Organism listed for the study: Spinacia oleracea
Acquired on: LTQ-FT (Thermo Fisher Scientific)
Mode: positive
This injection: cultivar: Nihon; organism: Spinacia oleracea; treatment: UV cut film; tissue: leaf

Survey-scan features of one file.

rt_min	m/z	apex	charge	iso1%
55.11	1118.123	8.3e3	-	-
55.20	267.951	1.7e4	-	-
55.20	265.954	1.6e4	-	-
55.20	808.410	9.7e3	-	-
55.39	821.909	1.2e4	1	34
55.42	203.098	2.3e4	3	27
55.42	680.351	8.5e3	-	-
55.42	612.292	8.1e3	-	-
55.54	812.423	3.1e4	-	-
55.54	270.145	2.2e4	-	-
55.54	821.912	1.5e4	2	68
55.54	405.216	1.3e4	-	-
55.54	405.466	1.0e4	-	-
55.54	614.310	9.7e3	-	-
55.54	265.954	8.7e3	-	-
55.54	397.213	8.7e3	-	-
55.54	789.817	8.2e3	-	-
55.78	308.001	1.2e4	1	13
55.92	308.001	1.2e4	1	15
55.96	304.640	1.3e4	-	-
56.35	270.146	1.8e4	3	28
56.35	308.001	1.5e4	-	-
56.35	270.313	1.5e4	-	-
56.35	203.098	1.4e4	-	-
56.35	405.216	8.5e3	2	33
